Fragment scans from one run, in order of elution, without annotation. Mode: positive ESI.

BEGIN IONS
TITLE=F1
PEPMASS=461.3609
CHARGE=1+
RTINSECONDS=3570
99.1062 46
113.1289 16
141.0890 76
149.1001 11
155.1153 75
167.1284 6
289.1407 100
302.2790 8
303.2722 76
307.3185 42
321.3337 38
401.1854 9
403.3543 12
405.3263 8
END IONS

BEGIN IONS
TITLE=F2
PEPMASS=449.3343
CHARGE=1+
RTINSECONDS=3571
95.0857 32
97.1010 39
101.0691 34
149.0234 100
150.0264 56
310.1316 33
380.3438 29
END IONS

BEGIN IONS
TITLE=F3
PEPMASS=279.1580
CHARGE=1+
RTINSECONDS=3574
149.0203 18
167.0070 31
181.1611 4
205.0518 100
217.2348 3
219.2025 5
235.0142 6
261.1781 27
261.9538 3
END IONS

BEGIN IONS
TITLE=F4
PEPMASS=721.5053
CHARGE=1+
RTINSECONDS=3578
184.0127 100
465.3805 8
579.4053 9
580.7213 47
597.7949 39
605.5466 14
606.7427 40
623.6117 50
661.6313 16
663.5936 14
691.8332 15
702.7633 17
703.8122 54
704.9032 12
END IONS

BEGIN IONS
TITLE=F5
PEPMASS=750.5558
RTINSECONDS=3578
120.9656 6
146.9817 16
164.0081 15
184.0730 100
185.0767 22
186.0779 10
361.2722 7
387.2884 4
587.5390 7
604.5362 6
609.5102 4
626.5803 22
652.5277 4
707.4974 25
END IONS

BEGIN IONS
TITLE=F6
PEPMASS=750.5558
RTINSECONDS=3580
184.0773 26
361.4251 12
364.3405 12
390.3340 38
392.3737 9
496.4305 13
609.7336 32
626.6827 100
652.7463 18
663.6653 11
689.7098 8
690.8341 11
707.7310 80
732.6642 31
END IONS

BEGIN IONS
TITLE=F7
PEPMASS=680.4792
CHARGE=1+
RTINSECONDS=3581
297.3434 34
422.4762 14
487.4595 13
537.6819 18
603.5330 17
618.6140 16
620.5722 17
621.5236 28
624.4918 31
644.6251 26
645.5076 42
662.7211 100
663.6321 71
672.6483 18
END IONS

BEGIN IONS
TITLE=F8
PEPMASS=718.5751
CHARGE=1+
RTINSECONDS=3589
184.0336 100
463.3797 4
478.4885 6
480.5438 3
577.6898 15
603.7875 3
621.6439 3
658.5281 3
683.9308 4
700.8250 8
701.7014 7
END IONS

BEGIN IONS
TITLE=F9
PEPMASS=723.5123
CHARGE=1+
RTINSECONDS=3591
452.5540 3
577.7527 3
598.7150 41
599.6602 100
600.7326 9
603.7234 6
625.7844 38
663.6802 5
664.6615 10
665.7023 11
679.1170 3
680.8979 4
705.8356 11
706.7267 9
END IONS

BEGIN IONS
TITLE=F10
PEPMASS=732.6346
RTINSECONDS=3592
183.9967 20
255.2175 2
283.2126 100
283.8688 3
311.3423 6
477.4662 2
591.6060 8
634.7084 3
673.1161 2
714.6121 8
715.7232 10
END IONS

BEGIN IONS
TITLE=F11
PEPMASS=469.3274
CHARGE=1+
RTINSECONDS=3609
319.3799 8
329.1944 100
330.2252 9
357.2922 8
382.2102 6
385.2569 10
399.7025 9
408.3281 7
410.3294 6
437.4382 5
450.4904 15
451.3325 64
452.4170 64
460.5290 7
END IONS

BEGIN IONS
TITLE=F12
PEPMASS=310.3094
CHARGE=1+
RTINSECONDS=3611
118.0885 8
139.1206 7
157.0086 8
168.9406 5
196.1618 6
197.1735 5
222.1578 8
239.2057 10
252.2433 10
254.2039 6
268.1096 17
282.2334 6
292.2926 100
293.3425 30
END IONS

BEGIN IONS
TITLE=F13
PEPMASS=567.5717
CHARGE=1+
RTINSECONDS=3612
282.3504 100
283.3420 33
284.3406 4
299.3698 21
300.3638 27
301.3526 5
311.3810 40
312.3614 5
328.4089 32
329.4104 9
548.6951 23
549.6784 14
END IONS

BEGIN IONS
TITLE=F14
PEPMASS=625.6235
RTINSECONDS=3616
270.3352 6
298.3322 9
311.3340 5
312.7004 6
339.3169 7
509.4276 4
527.5385 4
565.3699 6
566.7589 23
567.7781 100
569.5769 26
589.6213 8
607.7386 19
608.6713 8
END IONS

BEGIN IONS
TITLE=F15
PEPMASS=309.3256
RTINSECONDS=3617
129.0922 8
149.1026 9
151.1259 10
161.1775 9
165.0591 8
224.1986 10
249.2708 14
251.0938 20
263.2950 12
267.2222 18
273.2744 26
281.2818 17
291.3586 100
292.2545 20
END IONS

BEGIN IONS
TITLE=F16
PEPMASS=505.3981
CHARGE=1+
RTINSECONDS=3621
325.3816 6
375.1738 6
417.3341 13
429.3253 10
431.2931 6
439.5188 6
445.3284 18
446.2315 6
463.4080 5
469.4543 12
487.5392 100
488.5010 13
496.0365 7
497.2763 22
END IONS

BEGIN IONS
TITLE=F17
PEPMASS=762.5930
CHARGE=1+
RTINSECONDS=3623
184.0071 100
185.0134 18
186.0794 7
505.4941 2
577.7571 5
663.6039 8
702.7889 3
744.8024 8
745.7627 3
END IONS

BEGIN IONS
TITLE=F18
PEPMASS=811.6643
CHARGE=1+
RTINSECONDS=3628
184.0324 100
184.9711 7
627.7254 7
751.7379 3
752.7075 18
753.7100 9
793.8712 4
794.9166 11
END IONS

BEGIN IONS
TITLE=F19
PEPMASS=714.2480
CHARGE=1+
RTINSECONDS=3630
207.0002 5
223.0905 3
237.0380 100
311.0952 12
355.1736 7
371.1428 11
385.1085 7
429.1836 3
445.1668 8
459.2924 5
533.3271 3
607.4321 3
695.7484 2
696.7192 4
END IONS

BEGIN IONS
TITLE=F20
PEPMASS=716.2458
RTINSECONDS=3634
184.0732 25
237.0792 100
238.0795 27
239.0752 33
281.2477 3
313.0955 3
339.2901 6
374.9898 3
409.8744 3
448.1941 8
569.8505 3
627.2725 4
686.9964 3
697.7004 3
END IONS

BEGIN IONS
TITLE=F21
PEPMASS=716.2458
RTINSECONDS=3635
237.1269 73
238.0700 23
239.0965 31
373.1337 23
378.3759 52
448.4393 21
575.5798 60
609.4469 51
627.5057 36
656.6895 25
657.7920 20
697.8896 70
698.7372 100
699.7015 96
END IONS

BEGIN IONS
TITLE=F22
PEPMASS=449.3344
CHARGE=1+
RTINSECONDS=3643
95.0849 43
109.1005 56
121.0975 37
123.1166 49
141.1630 34
149.0223 69
150.0265 100
173.7971 36
351.0666 35
355.2871 39
416.7311 40
429.3926 45
END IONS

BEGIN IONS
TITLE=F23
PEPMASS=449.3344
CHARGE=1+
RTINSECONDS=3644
85.0693 17
99.0820 21
100.0790 12
141.0435 83
142.1516 67
143.1421 16
290.1901 40
291.2097 70
308.2978 27
309.3247 52
389.4683 8
413.4402 18
431.3673 100
432.3211 25
END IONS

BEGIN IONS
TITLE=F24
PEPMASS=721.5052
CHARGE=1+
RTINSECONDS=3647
184.0293 100
185.0855 6
597.6509 5
606.7488 4
623.5894 9
661.6607 4
663.5871 3
703.7844 7
704.6754 4
END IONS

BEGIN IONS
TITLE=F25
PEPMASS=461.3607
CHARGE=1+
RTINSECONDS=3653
85.0926 32
99.0314 37
113.0271 8
141.0497 87
148.9676 16
155.0647 58
289.1271 86
303.1277 100
307.3126 42
321.3215 27
401.4566 11
403.3813 9
443.5103 50
444.4778 12
END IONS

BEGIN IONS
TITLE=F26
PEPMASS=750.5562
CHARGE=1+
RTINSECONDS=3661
90.0407 5
146.9817 19
160.9559 5
183.1986 6
184.0730 100
185.0768 24
186.9863 5
206.9231 6
257.8451 5
361.2781 11
387.2991 6
496.8364 5
532.5297 6
626.5818 40
END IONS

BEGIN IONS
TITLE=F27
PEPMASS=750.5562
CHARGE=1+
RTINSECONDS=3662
184.0242 10
185.0204 11
361.2180 8
364.2983 25
390.2622 58
392.2542 9
626.6337 100
652.7384 20
690.7574 10
707.5948 14
731.8916 10
732.6457 28
733.5451 10
741.6592 9
END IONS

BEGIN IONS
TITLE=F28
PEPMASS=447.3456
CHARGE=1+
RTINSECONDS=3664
83.0572 2
85.0299 24
99.0393 18
141.0415 80
148.9722 7
289.0982 100
307.1887 35
429.4586 3
430.9826 2
END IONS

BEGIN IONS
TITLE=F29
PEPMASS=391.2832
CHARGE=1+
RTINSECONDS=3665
71.0557 10
113.0676 20
148.9644 100
166.9831 23
261.1971 11
279.1517 86
373.4064 5
END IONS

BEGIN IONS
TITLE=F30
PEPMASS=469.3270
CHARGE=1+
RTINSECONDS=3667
171.0395 6
185.1616 4
281.2720 5
329.2455 100
330.2759 10
343.3772 5
391.3659 4
399.4242 6
409.3789 33
410.2665 8
423.3526 8
451.4181 66
455.6667 6
461.3974 5
END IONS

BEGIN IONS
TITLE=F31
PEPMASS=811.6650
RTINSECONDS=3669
183.9863 100
185.0075 3
627.7310 6
628.6747 9
750.8531 3
751.7331 39
752.6823 48
753.7863 3
793.2106 2
793.8677 22
END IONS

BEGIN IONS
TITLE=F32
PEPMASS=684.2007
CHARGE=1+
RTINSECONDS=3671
149.0448 34
221.0842 48
223.0636 7
225.0427 33
239.0949 20
281.0511 17
285.0096 24
299.0613 16
341.0175 100
355.0699 77
359.0285 96
400.9842 16
429.0883 44
475.0034 9
END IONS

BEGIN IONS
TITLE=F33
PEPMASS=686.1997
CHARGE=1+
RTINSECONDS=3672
149.0448 63
221.0843 73
225.0428 54
341.0174 93
342.0183 50
343.0155 100
355.0698 69
356.0704 37
357.0675 77
359.0285 91
360.0287 54
361.0261 97
429.0883 28
431.0866 54
END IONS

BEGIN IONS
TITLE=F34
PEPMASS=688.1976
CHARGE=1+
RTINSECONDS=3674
149.0447 44
221.0842 45
223.0796 34
225.0433 34
343.0151 94
344.0151 41
345.0139 38
357.0672 77
359.0342 36
360.0286 36
361.0258 100
362.0254 43
363.0239 45
431.0862 44
END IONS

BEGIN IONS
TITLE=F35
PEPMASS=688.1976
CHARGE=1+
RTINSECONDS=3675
342.1214 9
342.9677 16
356.0575 9
357.0834 26
358.0503 11
359.0633 11
429.1333 13
430.2133 25
431.1259 100
432.1282 69
433.1162 90
669.8135 10
670.8275 14
671.6229 12
END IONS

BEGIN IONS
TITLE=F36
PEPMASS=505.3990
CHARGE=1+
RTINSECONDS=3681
137.0125 6
149.1266 8
193.0625 5
417.4162 5
429.5154 9
445.4298 25
447.4660 8
452.9682 5
454.7716 7
455.5381 14
469.5196 9
487.5184 100
488.3727 15
497.2607 17
END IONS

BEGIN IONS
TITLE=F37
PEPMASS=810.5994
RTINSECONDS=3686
184.0229 13
626.7467 3
627.6878 18
669.8171 2
750.0991 3
750.7565 23
751.6777 100
752.7538 7
END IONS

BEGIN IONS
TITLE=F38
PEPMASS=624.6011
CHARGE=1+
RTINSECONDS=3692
283.3178 22
297.2706 24
386.0816 12
531.7468 10
537.7274 9
564.5776 11
566.6940 22
567.6769 10
582.3992 10
589.2783 13
606.5601 88
607.6066 47
615.7625 13
624.6082 100
END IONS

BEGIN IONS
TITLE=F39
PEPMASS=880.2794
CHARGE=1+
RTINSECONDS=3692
163.0601 3
184.0723 4
223.0610 3
237.0791 100
238.0798 24
239.0757 22
311.0971 6
END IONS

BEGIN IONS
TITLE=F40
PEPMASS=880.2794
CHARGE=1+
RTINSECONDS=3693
237.0780 8
238.1834 5
239.0696 3
606.9167 5
609.3407 4
793.7307 6
795.6750 10
820.6454 5
821.7875 5
822.8341 4
829.2874 3
831.2117 100
862.0520 3
862.9373 8
END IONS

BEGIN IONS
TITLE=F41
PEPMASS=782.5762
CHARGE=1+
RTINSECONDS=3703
124.9997 2
146.9817 21
184.0730 100
577.5176 10
598.5513 3
599.4990 13
723.4830 3
END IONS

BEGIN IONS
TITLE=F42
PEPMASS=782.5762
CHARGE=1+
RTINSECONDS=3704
184.0699 17
390.3332 4
392.4127 4
393.4112 4
420.4084 3
421.4355 4
599.5938 23
641.6842 49
722.6664 13
723.6097 100
724.3644 2
763.4533 3
764.7899 19
765.6227 45
END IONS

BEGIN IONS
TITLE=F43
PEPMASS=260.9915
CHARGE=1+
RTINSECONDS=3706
65.0848 4
149.1302 7
151.0907 11
163.0620 100
170.0492 4
176.0135 4
179.0138 14
185.1992 2
205.1980 8
230.8828 7
242.1322 2
244.2893 2
END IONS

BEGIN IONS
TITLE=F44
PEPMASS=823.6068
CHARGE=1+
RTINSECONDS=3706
184.0245 22
552.5132 6
562.3759 16
571.8761 5
641.3419 5
682.7928 5
696.9521 21
763.7068 17
764.6721 100
765.6227 8
791.5956 6
805.7384 14
806.5330 5
814.5836 6
END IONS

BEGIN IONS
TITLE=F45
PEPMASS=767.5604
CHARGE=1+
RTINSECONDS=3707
146.9815 9
184.0730 100
185.0771 13
258.8989 3
260.9919 38
261.9965 10
262.9964 5
335.9948 3
366.0972 3
478.7499 3
517.2831 3
625.7305 3
669.4827 4
708.5016 4
END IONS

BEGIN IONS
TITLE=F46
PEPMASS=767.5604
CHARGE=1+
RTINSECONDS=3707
184.1139 3
260.9922 100
262.0079 29
262.9866 27
513.4482 21
514.4033 47
515.3892 47
707.6621 6
708.7042 6
END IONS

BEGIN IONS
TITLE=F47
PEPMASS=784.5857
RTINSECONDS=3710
184.0171 21
579.7112 3
601.6219 21
643.8136 5
724.6859 7
725.6389 100
726.6526 6
765.8291 2
766.9174 5
767.7920 6
END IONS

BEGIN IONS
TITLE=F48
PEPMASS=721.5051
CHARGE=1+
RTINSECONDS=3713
183.9956 100
185.0439 9
389.2444 2
482.4589 3
577.6203 2
597.6280 9
606.5801 3
623.6583 15
631.9333 2
661.6617 5
678.7762 2
702.7999 3
703.8094 16
704.7521 7
END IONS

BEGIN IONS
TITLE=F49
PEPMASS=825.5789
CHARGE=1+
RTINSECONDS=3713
184.0729 100
185.0769 8
198.0885 9
278.0092 5
278.0269 4
286.0023 4
427.7829 5
449.1390 4
559.6378 4
588.9673 5
642.6049 9
650.2545 5
673.8486 5
719.4285 5
END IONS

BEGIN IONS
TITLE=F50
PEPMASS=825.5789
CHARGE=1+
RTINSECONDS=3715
184.0296 12
513.4306 9
546.2532 4
569.5342 4
684.7081 33
737.7750 4
740.7086 11
765.0361 25
765.6918 100
766.8282 50
779.8200 4
793.9196 5
807.8667 22
808.5797 10
END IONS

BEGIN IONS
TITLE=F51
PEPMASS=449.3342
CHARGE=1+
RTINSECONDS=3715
92.8610 29
95.0847 43
103.9071 32
109.1007 49
123.1157 36
149.0235 100
150.0264 53
157.1996 31
179.2001 29
282.9497 28
426.1663 38
432.6867 33
END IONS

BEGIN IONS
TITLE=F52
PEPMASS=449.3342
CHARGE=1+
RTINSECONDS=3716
140.9870 90
142.0747 49
143.1516 18
177.1432 16
289.2977 17
290.2532 64
291.1346 73
308.2903 20
309.2719 38
389.1875 18
407.4694 22
419.4490 11
431.3920 100
433.2110 14
END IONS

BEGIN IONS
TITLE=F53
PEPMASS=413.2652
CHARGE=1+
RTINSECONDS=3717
129.0421 3
171.0203 6
188.8752 3
255.3098 4
269.1790 8
281.2086 3
301.2012 100
302.2282 10
324.7928 3
325.3996 4
327.0439 3
355.1262 3
394.7617 4
396.4139 7
END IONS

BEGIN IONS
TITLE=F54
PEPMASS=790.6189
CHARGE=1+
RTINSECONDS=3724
184.0282 82
185.0683 21
185.9938 7
493.5694 2
517.4913 3
605.6327 100
649.7007 16
650.6748 3
730.8465 3
731.6450 6
747.6561 16
748.7609 4
772.6996 10
773.6845 6
END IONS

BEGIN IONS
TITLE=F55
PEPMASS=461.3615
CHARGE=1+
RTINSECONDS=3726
83.0750 11
85.0529 37
99.0123 50
141.0343 93
148.9418 17
155.1154 62
289.1391 98
303.1932 100
307.2679 54
321.1837 45
401.1970 9
419.4352 11
443.4015 55
444.3537 13
END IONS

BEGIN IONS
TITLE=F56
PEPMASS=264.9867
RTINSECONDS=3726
221.9928 3
222.9766 100
223.9780 78
224.9789 12
264.9868 48
END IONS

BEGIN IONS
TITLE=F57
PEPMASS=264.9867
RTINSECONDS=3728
132.1175 17
133.1421 19
135.0921 7
137.0823 7
175.2192 5
176.9507 4
181.1475 5
191.1098 8
205.0853 5
206.2059 37
209.2252 10
219.2361 11
229.1315 4
247.2729 100
END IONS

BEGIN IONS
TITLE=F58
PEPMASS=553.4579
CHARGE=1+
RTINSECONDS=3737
270.3320 16
313.3080 45
352.4005 15
371.3431 9
468.2054 16
471.3601 17
493.5205 24
495.7016 20
497.4729 28
508.1029 9
511.6157 13
535.5905 100
536.6071 57
545.3242 13
END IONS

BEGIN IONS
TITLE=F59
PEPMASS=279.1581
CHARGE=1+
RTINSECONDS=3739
123.0797 3
139.0728 2
149.0379 39
165.1971 3
166.9888 54
204.9983 100
219.1586 3
223.1852 3
233.1617 6
236.0861 3
243.2591 2
251.1397 2
261.1599 21
262.1410 2
END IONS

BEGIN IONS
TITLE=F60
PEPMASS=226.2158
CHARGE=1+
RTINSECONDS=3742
83.0535 6
86.0436 10
138.1170 9
141.0282 6
159.0547 9
165.9752 100
167.1926 20
168.0808 12
182.0257 3
184.1207 10
185.1518 28
185.9949 17
208.2478 92
209.1227 40
END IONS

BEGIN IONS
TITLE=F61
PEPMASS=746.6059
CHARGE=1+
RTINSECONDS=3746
183.9962 100
185.0011 3
463.3469 2
605.6711 93
648.7466 2
649.6982 13
686.6810 5
703.4518 7
704.7827 2
728.7906 15
729.7493 5
END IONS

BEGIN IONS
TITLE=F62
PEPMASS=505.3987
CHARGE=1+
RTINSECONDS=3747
95.0853 99
109.1012 96
123.1165 71
137.1314 84
143.0776 58
222.0038 53
367.2515 46
432.3149 48
438.2861 58
455.4540 100
465.7182 61
END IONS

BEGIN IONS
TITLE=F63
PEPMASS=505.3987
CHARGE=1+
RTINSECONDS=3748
365.3347 4
369.2663 7
389.6873 6
391.3511 4
428.3795 4
445.4536 18
446.3447 5
447.4276 7
449.5171 4
463.3774 13
483.4850 4
487.5115 100
488.5901 10
497.2106 30
END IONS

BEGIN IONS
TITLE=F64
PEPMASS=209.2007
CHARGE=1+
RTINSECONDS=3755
98.9844 4
120.8824 5
134.9902 6
147.0937 6
149.1242 28
153.0947 2
163.0671 16
167.9888 11
180.2023 4
181.1602 10
182.2160 8
191.0208 100
192.0872 9
193.1208 3
END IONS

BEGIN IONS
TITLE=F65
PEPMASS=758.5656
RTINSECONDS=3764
183.9971 100
367.3381 2
496.5331 3
503.1013 3
617.7623 11
698.7781 3
699.6537 8
700.9089 3
709.8359 4
739.9362 3
740.8666 11
END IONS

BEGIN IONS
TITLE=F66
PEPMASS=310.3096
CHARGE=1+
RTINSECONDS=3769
161.0963 1
310.3090 100
END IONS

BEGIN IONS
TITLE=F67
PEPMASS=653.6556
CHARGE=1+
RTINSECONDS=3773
262.7038 12
312.2965 10
497.8118 14
522.3792 16
523.3687 9
571.6509 12
583.5103 19
593.4141 25
594.9055 42
595.7772 34
597.7517 17
617.7083 17
635.7709 100
636.6956 56
END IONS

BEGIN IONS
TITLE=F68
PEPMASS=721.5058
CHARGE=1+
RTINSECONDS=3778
184.0251 100
185.0805 7
468.5455 4
580.8700 5
597.6540 17
606.7355 8
622.7385 4
623.6428 27
624.6077 6
661.2576 12
663.3596 6
702.7363 8
703.8163 30
704.7362 14
END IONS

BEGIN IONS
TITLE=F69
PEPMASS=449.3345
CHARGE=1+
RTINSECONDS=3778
97.1024 18
98.9400 20
99.9417 19
109.1007 27
129.9924 23
149.0231 100
150.0266 56
253.9051 23
263.9082 23
317.0147 21
368.3081 23
410.3565 24
412.9261 21
END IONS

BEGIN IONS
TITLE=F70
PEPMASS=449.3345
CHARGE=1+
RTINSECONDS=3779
85.0360 27
99.1093 22
141.1803 91
142.1680 60
143.1439 15
148.9933 15
289.2152 31
290.2198 100
291.2488 62
307.2487 13
308.3257 31
309.3177 24
389.3479 24
430.8663 24
END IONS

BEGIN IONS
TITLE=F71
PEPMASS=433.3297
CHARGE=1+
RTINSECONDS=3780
85.0998 42
99.1340 19
127.0053 62
141.0424 57
149.1004 23
275.0975 90
289.1496 100
293.2656 20
307.3148 15
320.9237 30
323.0317 12
415.3333 55
416.3247 33
424.9155 15
END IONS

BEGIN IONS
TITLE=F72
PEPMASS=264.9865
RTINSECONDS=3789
221.9922 2
222.9765 100
223.9779 76
224.9786 12
264.9867 55
END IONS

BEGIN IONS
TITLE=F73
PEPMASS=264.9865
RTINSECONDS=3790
121.0988 5
123.1491 10
125.1154 5
135.1668 9
151.0612 22
153.0932 4
165.1872 5
191.0230 9
203.2556 4
205.1017 14
206.1285 6
221.0216 7
237.3017 4
247.1344 100
END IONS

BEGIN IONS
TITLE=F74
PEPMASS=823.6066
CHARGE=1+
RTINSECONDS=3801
133.0886 5
179.8357 5
184.0730 100
185.0769 10
292.2403 5
301.2151 6
316.2083 5
416.9642 5
425.2019 5
493.8484 5
562.7339 5
623.3464 5
640.6009 30
764.5841 11
END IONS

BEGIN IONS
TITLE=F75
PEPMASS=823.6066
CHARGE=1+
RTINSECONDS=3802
184.0645 15
185.1063 5
497.3047 5
511.1042 7
524.5256 5
567.3804 5
601.1765 9
640.7296 9
741.6522 14
763.8450 18
764.8439 100
765.8344 5
805.4257 10
806.0629 11
END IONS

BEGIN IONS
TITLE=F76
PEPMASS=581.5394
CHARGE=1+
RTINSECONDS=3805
123.0112 18
124.0798 9
137.0151 18
138.0143 8
151.0107 13
165.0848 8
222.2674 10
239.1757 100
240.1971 79
249.2282 17
250.2000 16
267.2279 68
268.2358 70
563.5339 11
END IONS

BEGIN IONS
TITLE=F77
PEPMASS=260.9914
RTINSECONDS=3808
83.0605 20
151.1786 21
159.1627 11
162.1614 7
162.9643 40
165.0349 18
175.1482 11
201.1673 25
202.2011 9
219.0890 37
225.2288 7
233.2701 47
242.2932 50
243.1911 100
END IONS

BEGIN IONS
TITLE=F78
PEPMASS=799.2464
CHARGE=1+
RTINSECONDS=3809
184.0303 100
503.5551 9
657.6867 11
710.9141 10
739.6997 46
740.6797 12
755.8232 10
762.9287 10
763.8328 9
765.7485 10
767.8677 14
780.9742 34
781.8376 54
782.5381 11
END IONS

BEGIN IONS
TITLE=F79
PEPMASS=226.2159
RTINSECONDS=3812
86.0704 13
123.1614 6
141.1091 8
155.1241 5
164.1798 4
166.0960 89
179.1501 5
183.0516 4
184.9115 19
189.9314 9
192.2140 15
198.1292 7
208.2281 100
209.2020 8
END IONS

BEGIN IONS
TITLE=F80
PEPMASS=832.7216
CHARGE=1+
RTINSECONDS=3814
184.0093 3
311.2762 100
339.3767 4
355.2023 2
448.5392 3
649.6770 5
690.8801 3
739.5684 2
748.0942 2
772.9390 5
773.6230 27
774.6703 7
789.5789 2
814.7873 10
END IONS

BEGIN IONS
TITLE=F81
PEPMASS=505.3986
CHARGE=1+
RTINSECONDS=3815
95.0850 60
109.1011 100
126.9663 57
200.9038 49
211.1101 47
262.8104 53
274.1763 69
289.6801 50
422.3697 53
445.3013 47
491.3820 46
END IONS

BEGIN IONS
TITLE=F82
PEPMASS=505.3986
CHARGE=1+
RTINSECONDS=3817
123.0281 7
155.0158 8
235.0840 12
283.2648 7
403.4756 9
445.2753 14
446.3313 15
449.4204 8
451.4835 10
469.7695 16
477.1065 8
487.5127 100
488.4114 15
497.0209 14
END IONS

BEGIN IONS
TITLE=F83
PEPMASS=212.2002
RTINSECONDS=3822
85.9901 3
110.1127 15
123.1139 9
124.0702 3
126.0496 10
135.1815 8
141.1257 8
148.1515 3
152.1624 6
170.1203 17
180.0646 6
194.1031 100
195.0862 28
END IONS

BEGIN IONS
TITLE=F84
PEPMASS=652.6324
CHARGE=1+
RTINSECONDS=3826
148.9455 6
184.7944 7
238.1301 7
262.2570 8
297.2786 100
309.2784 10
311.2942 78
350.0152 7
515.4876 6
611.8193 6
616.9498 6
END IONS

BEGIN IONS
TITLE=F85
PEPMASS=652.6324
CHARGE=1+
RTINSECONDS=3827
297.3150 100
298.3152 9
309.2388 8
325.3986 13
547.5949 16
592.6025 19
595.7115 9
607.6148 9
610.6564 13
617.7245 15
622.6849 11
634.7103 71
635.5692 56
636.4329 9
END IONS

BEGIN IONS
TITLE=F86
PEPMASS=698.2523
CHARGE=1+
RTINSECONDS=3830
147.0656 13
149.0447 65
167.0553 10
207.0319 16
221.0842 100
225.0426 90
239.0948 38
281.0510 39
285.0096 6
295.1028 7
299.0612 37
311.2942 50
312.2975 42
313.2999 5
END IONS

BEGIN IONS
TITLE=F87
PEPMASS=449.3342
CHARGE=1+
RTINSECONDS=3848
95.0858 31
113.8599 25
142.1520 21
149.0235 100
150.0264 79
228.9693 25
END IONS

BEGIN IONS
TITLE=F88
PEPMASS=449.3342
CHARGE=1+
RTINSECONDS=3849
85.0823 35
100.1177 20
141.1323 88
142.1700 47
289.3129 32
290.2409 64
291.2070 100
308.3273 41
309.3661 50
389.2900 20
391.2938 26
393.1268 19
413.3731 30
440.9949 19
END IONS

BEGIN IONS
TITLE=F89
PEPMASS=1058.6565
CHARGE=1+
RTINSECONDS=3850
470.4481 19
571.2593 18
749.6576 61
838.9364 20
927.8644 18
972.9650 21
973.7360 34
982.8344 26
998.9797 39
1002.2516 48
1023.1724 23
1031.9041 31
1040.3613 20
1041.2197 100
END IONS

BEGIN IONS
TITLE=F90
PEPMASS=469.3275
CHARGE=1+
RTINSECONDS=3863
157.0621 3
203.2523 3
235.1280 4
315.3760 3
329.2629 100
330.3171 9
409.3725 28
411.3622 4
423.0472 3
433.4615 5
434.5133 4
439.4264 9
450.8941 6
452.5029 35
END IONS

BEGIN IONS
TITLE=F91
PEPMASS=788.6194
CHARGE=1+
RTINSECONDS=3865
183.9793 100
185.0970 15
185.9927 2
505.4410 3
648.8127 2
649.7124 3
727.8601 2
729.7474 3
730.6099 4
747.5377 3
770.7763 3
771.7950 13
772.8294 4
END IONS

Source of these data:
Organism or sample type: Papio anubis
MS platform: LTQ Orbitrap Velos (Thermo Scientific)
Preparation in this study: Lipid extraction from fetal left ventricle tissue; nanoACQUITY UPLC HSS T3 reverse-phase column, positive ESI, LTQ Orbitrap Velos, m/z 200-2000.
Study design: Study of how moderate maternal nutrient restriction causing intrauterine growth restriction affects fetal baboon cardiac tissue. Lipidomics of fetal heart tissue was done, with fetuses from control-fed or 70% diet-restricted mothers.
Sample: material: fetal cardiac tissue
Title: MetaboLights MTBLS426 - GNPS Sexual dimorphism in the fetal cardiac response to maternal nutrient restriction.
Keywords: Papio anubis
